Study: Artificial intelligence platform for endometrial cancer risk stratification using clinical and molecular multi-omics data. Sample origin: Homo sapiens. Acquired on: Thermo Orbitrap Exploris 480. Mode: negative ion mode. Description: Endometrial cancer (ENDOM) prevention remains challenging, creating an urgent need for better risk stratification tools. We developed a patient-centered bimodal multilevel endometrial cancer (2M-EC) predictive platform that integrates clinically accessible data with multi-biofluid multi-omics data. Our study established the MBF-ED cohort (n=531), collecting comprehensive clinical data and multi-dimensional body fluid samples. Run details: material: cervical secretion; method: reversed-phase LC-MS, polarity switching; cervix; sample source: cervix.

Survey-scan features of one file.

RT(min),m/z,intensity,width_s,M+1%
9.54,100.040,3.6e5,17,-
9.54,225.059,3.1e5,15,-
9.54,180.890,2.9e5,17,-
9.55,838.559,1.8e6,20,-
9.55,201.941,1.6e6,100,-
9.55,199.170,1.4e6,19,-
9.55,644.381,1.1e6,4,40
9.55,101.061,8.3e5,19,-
9.55,84.028,8.2e5,20,-
9.55,674.183,8.1e5,12,-
9.55,165.041,8.1e5,4,-
9.55,171.139,6.2e5,19,-
9.55,724.367,5.5e5,3,-
9.55,840.572,4.8e5,11,-
9.55,246.075,3.9e5,14,-
9.55,656.473,3.0e5,9,-
9.56,227.202,3.0e6,19,17
9.56,852.612,1.9e6,8,45
9.56,817.579,1.3e6,10,-
9.56,297.280,1.1e6,5,-
9.56,778.575,9.6e5,7,-
9.56,491.374,9.1e5,4,41
9.56,823.548,8.9e5,16,-
9.56,831.579,6.7e5,7,-
9.56,836.542,6.4e5,19,50
9.56,809.636,5.9e5,9,-
9.56,841.574,4.6e5,10,-
9.56,313.175,4.6e5,12,-
9.56,134.922,3.3e5,17,-
9.56,325.275,3.2e5,5,-
9.56,339.326,3.1e5,3,-
9.56,713.513,3.0e5,7,-
9.56,896.581,2.9e5,7,-
9.56,239.587,2.8e5,9,-
9.57,490.295,1.2e6,4,30
9.57,241.072,1.0e6,7,-
9.57,1022.815,4.3e5,7,-
9.57,178.859,4.1e5,7,-
9.57,807.547,4.1e5,12,-
9.57,166.994,2.6e5,13,-
9.58,826.596,1.8e6,7,64
9.58,283.110,1.5e6,3,-
9.58,752.560,1.2e6,9,75
9.58,698.512,1.1e6,6,-
9.58,839.562,9.6e5,23,-
9.58,792.558,9.1e5,6,-
9.58,395.262,6.8e5,13,-
9.58,413.284,6.0e5,5,-
9.58,814.553,4.2e5,5,-
9.58,407.264,2.8e5,7,-
9.59,425.363,2.9e6,3,27
9.59,441.395,7.5e5,3,-
9.59,802.555,7.2e5,12,-
9.59,384.275,4.9e5,3,-
9.59,762.584,3.2e5,11,-
9.59,713.351,3.1e5,4,-
9.59,204.904,3.0e5,11,-
9.59,277.145,2.9e5,17,-
9.59,206.851,2.7e5,5,-
9.60,360.258,2.6e6,4,19
9.60,501.395,1.7e6,13,38
9.60,387.268,1.6e6,4,-
9.60,481.299,9.0e5,3,-
9.60,238.579,5.8e5,25,-
9.60,333.247,5.7e5,6,-
9.60,655.490,4.2e5,9,-
9.60,697.356,3.6e5,5,-
9.60,158.939,3.3e5,16,-
9.60,84.022,3.1e5,11,-
9.61,333.280,1.9e6,7,25
9.61,100.929,8.6e5,12,-
9.61,368.361,5.7e5,5,-
9.61,158.967,4.8e5,10,-
9.61,303.233,4.6e5,14,-
9.61,824.548,4.5e5,15,-
9.61,83.931,3.9e5,27,-
9.61,529.305,3.8e5,3,-
9.61,321.220,2.8e5,11,-
9.61,870.571,2.8e5,7,-
9.62,117.929,2.9e6,15,-
9.62,224.062,2.4e6,28,-
9.62,393.241,1.4e6,4,-
9.62,255.088,1.0e6,17,-
9.62,521.421,1.0e6,12,36
9.62,409.368,7.3e5,5,-
9.62,124.007,5.2e5,4,-
9.62,778.509,4.3e5,11,-
9.62,225.070,3.6e5,10,-
9.62,299.149,3.5e5,12,-
9.62,807.621,3.1e5,5,-
9.62,339.327,3.1e5,9,-
9.62,497.294,2.7e5,4,-
9.62,92.614,2.6e5,7,-
9.64,96.960,3.0e6,7,-
9.64,808.512,2.8e6,13,46
9.64,359.295,1.7e6,3,-
9.64,393.374,1.1e6,5,26
9.64,345.255,4.2e5,3,-
9.64,115.926,4.1e5,15,-
9.64,327.290,3.7e5,7,-
9.64,214.937,3.3e5,9,-
9.64,139.010,3.1e5,6,-
9.64,132.927,2.6e5,9,-
9.65,518.361,1.7e6,4,42
9.65,369.301,1.4e6,5,-
9.65,897.597,1.1e6,7,57
9.65,803.556,7.6e5,13,58
9.65,311.296,6.9e5,14,-
9.65,85.172,4.7e5,5,-
9.65,866.465,3.5e5,5,-
9.66,492.346,9.8e5,4,28
9.66,354.301,9.4e5,3,-
9.66,522.322,7.2e5,3,-
9.66,480.309,7.0e5,5,-
9.66,863.565,6.0e5,11,62
9.66,158.984,5.0e5,10,-
9.66,894.622,4.7e5,9,78
9.66,321.280,3.1e5,7,-
9.67,330.257,1.3e6,3,-
9.67,371.245,1.0e6,3,-
9.67,516.310,3.5e5,6,-
9.67,419.258,3.1e5,9,-
9.67,800.579,3.0e5,6,-
9.68,435.348,1.2e6,4,46
9.68,100.937,1.1e6,15,-
9.68,736.528,8.6e5,5,-
9.68,544.377,7.3e5,3,-
9.68,239.085,7.0e5,27,-
9.68,407.257,6.1e5,4,-
9.68,404.247,5.4e5,4,-
9.68,625.335,5.2e5,4,-
9.68,543.321,5.0e5,3,-
9.68,475.156,4.8e5,3,-
9.68,266.018,4.8e5,17,-
9.68,307.300,4.7e5,3,-
9.68,409.405,3.9e5,7,-
9.68,542.325,3.7e5,3,-
9.68,754.502,2.9e5,13,-
9.69,401.246,2.4e6,5,29
9.69,795.574,2.0e6,8,31
9.69,467.214,1.5e6,3,36
9.69,782.496,1.2e6,10,45
9.69,356.263,9.8e5,7,21
9.69,475.379,8.5e5,18,41
9.69,569.336,6.1e5,3,-
9.69,577.483,5.9e5,18,-
9.69,96.843,5.3e5,5,-
9.69,385.311,4.9e5,3,-
9.69,969.571,4.9e5,7,-
9.69,652.877,4.6e5,6,67
9.69,726.542,3.8e5,7,-
9.69,230.563,3.2e5,10,-
9.69,96.513,3.0e5,6,-
9.69,523.436,2.7e5,10,-
9.70,495.406,1.3e6,7,42
9.70,397.368,1.1e6,3,-
9.70,397.332,6.4e5,5,-
9.70,792.521,5.8e5,10,-
9.70,638.511,5.1e5,3,-
9.70,658.489,4.2e5,6,-
9.71,437.268,1.9e6,6,25
9.71,1064.825,3.5e5,7,69
9.71,876.597,3.1e5,9,-
9.71,423.348,3.0e5,7,-
9.71,115.040,2.6e5,9,-
9.72,844.561,2.0e6,9,-
9.72,416.284,8.2e5,3,34
9.72,968.568,8.0e5,7,-
9.72,389.309,7.1e5,20,-
9.72,404.284,6.0e5,5,-
9.72,854.590,5.1e5,6,-
9.72,585.368,4.3e5,3,-
9.72,131.071,4.2e5,17,-
9.72,158.967,4.0e5,5,-
9.72,767.505,3.8e5,5,-
9.72,158.987,3.2e5,7,-
9.72,96.955,2.9e5,8,-
9.72,832.570,2.9e5,6,-
9.73,377.247,2.3e6,4,20
9.73,541.342,9.1e5,5,29
9.73,393.312,9.1e5,3,-
9.73,503.410,7.3e5,18,-
9.73,395.280,5.4e5,4,-
9.73,255.590,3.2e5,13,-
9.73,158.982,2.9e5,6,-
9.73,351.290,2.6e5,4,-
9.75,497.315,1.9e6,4,30
9.75,511.304,1.9e6,5,29
9.75,100.938,7.4e5,11,-
9.75,879.571,5.5e5,9,-
9.76,383.317,6.7e5,3,-
9.76,451.379,4.0e5,11,-
9.76,389.271,3.2e5,4,-
9.77,885.549,2.3e6,15,51
9.77,363.185,1.6e6,4,-
9.77,403.262,8.7e5,4,-
9.78,871.534,1.5e6,5,39
9.78,611.381,6.6e5,3,-
9.78,341.269,6.2e5,3,-
9.78,766.501,5.4e5,9,-
9.78,172.890,4.7e5,10,-
9.78,139.010,3.5e5,6,-
9.79,323.259,2.1e6,5,-
9.79,368.242,1.1e6,5,-
9.79,372.275,9.4e5,4,-
9.79,762.507,5.8e5,6,64
9.79,182.861,5.4e5,8,-
9.79,379.252,4.8e5,6,-
9.79,118.933,2.7e5,15,-
9.80,1092.856,2.9e6,4,66
9.80,70.817,2.7e6,3,-
9.80,383.189,2.0e6,3,-
9.80,159.979,1.7e6,97,-
9.80,398.274,1.6e6,6,39
9.80,315.280,1.1e6,4,-
9.80,230.062,1.1e6,33,-
9.80,589.518,9.9e5,3,-
9.80,365.267,7.9e5,7,-
9.80,774.506,7.8e5,7,-
9.80,193.855,7.8e5,5,-
9.80,613.559,7.4e5,5,-
9.80,70.815,6.8e5,4,-
9.80,204.879,6.4e5,6,-
9.80,267.153,6.0e5,50,-
9.80,265.254,5.9e5,5,-
9.80,123.012,5.0e5,31,-
9.80,142.981,4.9e5,14,-
9.80,195.855,4.3e5,5,-
9.80,82.955,2.6e5,5,-
9.81,236.096,2.5e6,74,-
9.81,136.892,2.5e6,4,-
9.81,386.291,2.1e6,6,23
9.81,196.855,1.2e6,4,-
9.81,575.468,1.1e6,33,-
9.81,793.642,1.1e6,3,-
9.81,591.463,9.1e5,6,-
9.81,162.914,9.0e5,11,-
9.81,207.878,8.3e5,10,-
9.81,135.895,8.1e5,5,-
9.81,205.878,7.1e5,7,-
9.81,772.520,6.2e5,5,-
9.81,201.880,5.8e5,7,-
9.81,190.856,5.7e5,7,-
9.81,311.259,5.5e5,4,-
9.81,212.850,5.5e5,7,-
9.81,177.860,5.4e5,11,-
9.81,239.869,4.2e5,7,-
9.81,862.547,3.8e5,7,-
9.81,262.096,3.7e5,11,-
9.81,209.880,3.6e5,11,-
9.81,579.498,2.8e5,17,-
9.81,237.867,2.8e5,11,-
9.81,140.007,2.7e5,15,-
9.82,113.926,2.9e6,12,-
9.82,200.859,2.2e6,6,-
9.82,317.225,1.5e6,3,-
9.82,745.502,1.3e6,6,-
9.82,809.637,1.2e6,7,58
9.82,180.034,9.4e5,84,-
9.82,100.926,8.3e5,36,-
9.82,198.857,6.8e5,5,-
9.82,194.854,6.4e5,5,-
9.82,177.908,5.3e5,10,-
9.82,220.935,4.9e5,31,-
9.82,201.859,4.9e5,5,-
9.82,174.861,4.6e5,3,-
9.82,132.900,4.5e5,6,-
9.82,178.859,3.8e5,13,-
9.82,206.879,3.8e5,11,-
9.82,160.997,3.6e5,7,-
9.82,176.859,3.4e5,9,-
9.84,335.295,2.0e6,6,-
9.84,555.441,4.3e5,9,-
9.84,209.850,3.7e5,3,-
9.84,218.934,3.0e5,13,-
9.85,911.559,1.2e6,7,-
9.85,776.559,9.9e5,6,-
9.85,869.557,9.1e5,8,44
9.85,721.481,7.1e5,10,47
9.85,325.311,5.7e5,5,-
9.85,549.452,5.6e5,9,-
9.85,379.322,5.4e5,5,-
9.85,266.018,4.0e5,5,-
9.85,768.553,3.9e5,6,-
9.85,574.455,3.8e5,9,-
9.85,477.395,3.7e5,7,-
9.86,355.285,2.9e6,4,20
9.86,411.384,1.8e6,3,20
9.86,490.295,1.2e6,3,40
9.86,412.289,1.2e6,3,-
9.86,393.312,8.9e5,3,-
9.86,381.374,8.2e5,5,-
9.86,389.246,7.4e5,5,-
9.86,771.518,7.3e5,11,-
9.86,451.283,7.3e5,3,-
9.86,746.505,4.8e5,9,-
9.86,856.590,3.9e5,9,-
9.86,803.555,3.2e5,3,-
9.86,214.937,2.6e5,17,-
9.87,868.606,1.5e6,5,46
9.87,481.299,8.4e5,10,-
9.87,831.587,7.8e5,5,-
9.87,529.426,4.9e5,13,-
9.87,738.507,3.9e5,3,-
9.87,779.627,3.2e5,9,64
9.87,699.476,2.9e5,4,-
9.87,711.484,2.8e5,11,-
9.88,891.523,6.0e5,5,-
9.88,1068.857,3.7e5,7,70
9.88,228.205,2.9e5,30,-
9.88,585.341,2.8e5,3,-
9.88,898.593,2.6e5,9,-
9.89,121.029,1.8e6,37,-
9.89,361.311,9.6e5,4,-
9.89,545.289,7.2e5,4,46
9.89,389.309,6.4e5,5,41
9.89,268.147,3.0e5,8,-
9.89,767.625,2.9e5,4,-
9.89,237.099,2.7e5,13,-
9.89,329.288,2.6e5,5,-
9.90,161.894,2.3e6,95,-
9.90,793.641,2.0e6,4,58
9.90,115.926,4.5e5,38,-
9.90,161.886,4.5e5,9,-
9.90,280.236,4.2e5,32,-
9.90,221.155,3.8e5,17,-
9.90,735.496,3.6e5,8,-
9.90,163.912,3.0e5,4,-
9.91,113.926,2.7e6,9,-
9.91,463.289,2.4e6,3,28
9.91,387.327,9.4e5,3,-
9.91,199.170,9.3e5,19,-
9.91,192.854,4.7e5,4,-
9.91,101.924,3.3e5,28,-
9.91,313.174,3.1e5,7,-
9.91,383.317,2.8e5,6,-
9.92,492.309,2.5e6,4,29
9.92,112.986,2.4e6,12,-
9.92,709.481,1.5e6,9,46
9.92,399.276,7.9e5,3,-
9.92,805.572,5.9e5,13,-
9.92,695.465,4.8e5,10,42
9.92,437.364,4.5e5,5,-
9.92,115.916,3.2e5,5,-
9.94,1042.840,7.8e5,8,64
9.94,162.982,4.3e5,51,-
9.94,115.915,3.6e5,8,-
9.94,179.860,2.6e5,5,-
9.95,377.283,2.2e6,7,23
9.95,794.543,1.8e6,9,-
9.95,804.575,5.2e5,9,-
9.95,158.967,5.1e5,18,-
9.95,473.385,4.0e5,8,-
9.96,591.390,9.3e5,3,36
9.96,323.295,9.0e5,4,-
9.96,918.553,8.9e5,9,44
9.96,561.379,8.2e5,4,32
9.96,91.286,6.7e5,10,-
9.96,339.327,5.3e5,8,33
9.96,519.405,3.1e5,3,-
9.96,217.936,2.9e5,32,-
9.96,91.398,2.8e5,9,-
9.97,397.332,1.1e6,4,33
9.97,758.496,3.4e5,9,-
9.97,806.575,3.4e5,12,-
9.97,393.268,2.9e5,3,-
9.98,605.406,2.7e6,3,35
9.98,325.275,6.4e5,5,-
9.98,792.575,5.6e5,6,51
9.98,718.538,4.4e5,9,-
9.98,505.335,3.4e5,6,-
9.98,668.400,3.1e5,3,-
9.99,102.932,3.0e6,5,-
9.99,795.549,2.3e6,9,56
9.99,773.533,1.4e6,17,57
9.99,746.561,6.7e5,7,-
9.99,405.268,6.0e5,7,-
9.99,171.139,5.2e5,22,-
9.99,158.982,3.6e5,14,-
9.99,768.518,2.8e5,11,53
9.99,349.311,2.8e5,3,-
10.00,776.560,1.3e6,5,55
10.00,223.028,9.8e5,3,-
10.00,546.393,9.7e5,5,32
10.00,239.060,3.8e5,3,-
10.01,461.363,4.2e5,3,-
10.01,425.364,3.9e5,5,-
10.01,599.382,3.6e5,5,-
10.01,649.318,3.3e5,3,-
10.01,421.274,2.9e5,9,-
10.02,381.374,1.5e6,5,30
10.02,444.315,8.2e5,4,-
10.02,846.615,6.6e5,11,-
10.02,944.568,4.6e5,10,-
10.02,429.277,3.7e5,3,-
10.03,768.556,1.0e6,5,59
10.03,418.299,8.2e5,5,-
10.03,793.641,4.8e5,5,-
10.03,865.534,3.0e5,5,-
10.05,770.570,2.6e6,10,45
